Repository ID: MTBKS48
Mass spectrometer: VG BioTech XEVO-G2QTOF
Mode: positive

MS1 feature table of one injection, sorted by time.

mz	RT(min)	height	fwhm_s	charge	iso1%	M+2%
600.294	6.37	4.4e2	2	-	-	-
511.292	6.38	7.8e2	3	-	-	-
529.299	6.38	7.8e2	1	-	-	-
112.018	6.39	5.0e2	1	-	-	-
199.984	6.39	3.9e2	1	-	-	-
511.295	6.40	3.8e2	1	-	-	-
171.992	6.41	3.6e2	1	-	-	-
112.018	6.41	4.3e2	1	-	-	-
169.977	6.42	7.2e2	11	-	-	-
551.320	6.43	4.9e2	2	-	-	-
112.019	6.43	3.9e2	2	-	-	-
182.988	6.43	3.6e2	1	-	-	-
249.185	6.44	6.0e2	2	-	-	-
550.324	6.44	7.1e2	2	-	-	-
550.300	6.44	5.4e2	1	-	-	-
533.305	6.45	3.6e2	4	-	-	-
182.983	6.45	5.3e2	1	-	-	-
533.312	6.46	4.1e2	1	-	-	-
139.987	6.46	4.0e2	1	-	-	-
130.967	6.46	5.4e2	2	-	-	-
154.990	6.46	4.5e2	1	-	-	-
186.956	6.48	9.1e2	4	1	15	-
128.951	6.50	4.5e2	1	-	-	-
112.018	6.50	5.6e2	1	-	-	-
349.234	6.51	8.9e2	0	-	-	-
182.987	6.52	4.0e2	2	-	-	-
350.243	6.52	6.4e2	1	-	-	-
112.018	6.53	5.9e2	2	-	-	-
182.983	6.53	3.9e2	2	-	-	-
323.223	6.54	8.2e2	3	-	-	-
368.257	6.54	4.2e2	1	-	-	-
529.303	6.54	4.2e2	3	-	-	-
154.992	6.54	4.0e2	2	-	-	-
113.964	6.56	3.7e2	2	-	-	-
490.262	6.56	9.6e2	1	-	-	-
110.022	6.57	6.7e2	2	-	-	-
491.264	6.57	3.9e2	1	-	-	-
552.334	6.60	6.9e2	1	-	-	-
490.271	6.60	5.2e2	1	-	-	-
349.235	6.60	4.9e2	1	-	-	-
182.984	6.61	4.1e2	1	-	-	-
506.249	6.61	3.7e2	1	-	-	-
110.020	6.61	6.8e2	2	-	-	-
154.990	6.61	6.3e2	3	-	-	-
309.208	6.62	9.3e2	3	1	29	-
184.074	6.63	3.8e2	1	-	-	-
130.967	6.63	6.1e2	2	-	-	-
128.950	6.64	4.9e2	6	-	-	-
182.982	6.64	3.8e2	1	-	-	-
171.992	6.64	3.5e2	1	-	-	-
186.957	6.66	8.8e2	4	-	-	-
169.978	6.66	7.3e2	3	-	-	-
112.018	6.66	5.9e2	1	-	-	-
182.986	6.66	4.4e2	3	-	-	-
291.191	6.66	4.0e2	1	-	-	-
139.992	6.66	4.1e2	1	-	-	-
154.992	6.67	3.7e2	2	-	-	-
321.208	6.68	6.9e2	1	-	-	-
171.992	6.69	3.6e2	2	-	-	-
184.986	6.69	3.6e2	1	-	-	-
182.986	6.70	4.8e2	2	-	-	-
379.302	6.70	5.2e2	3	-	-	-
154.993	6.70	4.4e2	1	-	-	-
128.949	6.72	5.4e2	3	-	-	-
139.988	6.72	3.9e2	3	-	-	-
128.950	6.74	3.6e2	1	-	-	-
154.990	6.76	4.7e2	2	-	-	-
130.966	6.78	5.1e2	2	-	-	-
186.957	6.79	7.2e2	6	-	-	-
352.258	6.79	4.5e2	2	-	-	-
495.292	6.79	3.7e2	2	-	-	-
139.989	6.79	3.9e2	2	-	-	-
182.985	6.80	4.8e2	1	-	-	-
495.296	6.80	4.6e2	2	-	-	-
273.189	6.80	4.5e2	1	-	-	-
317.052	6.80	6.5e2	1	-	-	-
127.040	6.82	5.4e2	2	-	-	-
279.092	6.82	3.6e2	2	-	-	-
275.202	6.82	7.0e2	1	-	-	-
184.988	6.82	3.9e2	1	-	-	-
317.047	6.83	4.2e2	1	-	-	-
365.230	6.83	6.1e2	2	-	-	-
437.253	6.84	4.5e2	2	-	-	-
293.211	6.84	7.8e2	2	1	14	-
275.197	6.84	5.2e2	1	-	-	-
128.950	6.84	4.1e2	4	-	-	-
273.185	6.84	6.8e2	3	-	-	-
141.984	6.85	3.5e2	1	-	-	-
365.235	6.86	7.8e2	2	1	21	-
139.988	6.86	4.5e2	2	-	-	-
275.201	6.86	4.6e2	2	-	-	-
128.953	6.86	3.8e2	2	-	-	-
182.983	6.86	3.8e2	2	-	-	-
149.023	6.86	3.6e2	1	-	-	-
291.194	6.87	5.2e2	1	-	-	-
154.991	6.87	4.3e2	3	-	-	-
128.949	6.88	4.0e2	1	-	-	-
321.200	6.89	1.0e3	1	-	-	-
340.214	6.89	3.5e2	1	-	-	-
350.243	6.90	4.4e2	1	-	-	-
